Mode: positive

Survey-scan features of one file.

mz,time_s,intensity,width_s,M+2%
455.124,54,5.7e2,3,-
439.155,54,1.5e2,2,-
263.024,55,4.0e2,10,8
247.051,55,2.9e2,8,-
111.051,55,7.8e1,2,-
1065.324,56,1.5e2,4,-
147.078,56,8.8e1,4,-
724.214,56,7.8e1,4,-
503.217,56,6.6e1,2,-
543.140,56,8.1e2,2,12
325.118,56,6.0e2,3,-
383.090,56,4.3e2,6,-
343.133,56,3.3e2,2,-
707.229,56,2.3e2,4,-
527.167,56,2.1e2,3,-
505.184,56,1.7e2,3,-
490.188,56,1.6e2,3,-
685.250,56,1.4e2,3,-
163.065,56,1.3e2,3,-
523.197,56,1.1e2,3,-
666.185,56,6.1e1,3,-
127.043,57,3.0e2,3,-
145.055,57,2.0e2,4,-
289.102,57,1.5e2,2,-
123.061,57,1.1e2,2,-
783.215,57,8.7e1,4,-
489.199,57,8.3e1,4,-
109.034,57,5.0e1,3,-
382.091,57,5.6e2,5,-
348.079,57,5.1e2,3,-
738.167,57,1.6e2,3,-
712.205,57,8.5e1,3,-
484.124,57,7.8e1,3,-
476.169,57,7.7e1,4,-
441.106,57,6.4e1,3,-
725.209,57,5.8e1,4,-
1049.343,57,5.7e1,3,-
366.119,58,1.7e2,5,-
558.094,58,5.6e1,2,-
837.134,58,5.0e1,5,-
836.146,58,5.0e1,4,-
859.148,59,4.8e1,3,-
517.014,60,6.2e1,6,-
118.091,61,5.4e1,6,-
277.979,65,7.3e1,6,-
157.019,66,4.7e1,13,-
277.983,66,8.8e1,3,-
321.970,66,5.1e1,5,-
322.976,67,5.0e1,3,-
277.036,67,5.0e1,3,-
276.124,70,4.8e1,6,-
247.048,75,4.8e1,4,-
381.090,76,1.1e2,5,-
152.064,76,5.0e1,3,-
118.091,77,8.8e1,3,-
348.078,79,6.5e2,3,-
364.071,79,5.2e1,2,-
242.998,82,6.0e1,6,-
133.038,85,5.4e1,5,-
150.063,86,1.2e2,5,-
242.999,89,1.2e2,4,-
227.023,89,9.3e1,3,-
113.027,89,7.5e1,3,-
222.068,89,7.2e1,3,-
125.029,89,6.7e1,3,-
462.991,89,6.6e1,3,-
141.024,89,6.2e1,3,-
169.018,89,2.3e2,3,-
143.040,89,7.1e1,3,-
437.983,90,2.0e2,4,-
337.096,90,1.7e2,3,-
337.604,90,5.8e1,4,-
147.036,90,5.3e1,2,-
129.021,90,2.1e2,4,-
139.008,90,1.9e2,3,-
438.989,90,1.8e2,3,-
215.023,90,7.5e1,4,-
157.020,90,7.0e1,4,-
111.013,90,6.4e1,3,-
322.092,91,6.0e1,5,-
322.094,109,1.7e2,3,-
643.184,109,5.4e1,3,-
332.145,110,1.1e2,2,-
113.039,111,1.0e2,3,-
182.084,113,4.5e2,3,-
147.051,113,6.4e1,3,-
165.060,113,3.1e2,3,-
307.086,113,2.8e2,4,-
613.168,113,2.0e2,3,-
136.080,113,1.8e2,3,-
484.125,113,9.9e1,3,-
308.094,113,7.7e1,3,-
123.050,113,6.0e1,3,-
355.086,113,6.0e1,3,-
101.027,114,1.4e2,3,-
346.065,114,5.0e1,3,-
170.050,116,5.1e1,3,-
348.080,118,2.1e2,3,-
132.105,118,2.6e2,3,-
269.116,119,2.7e2,3,-
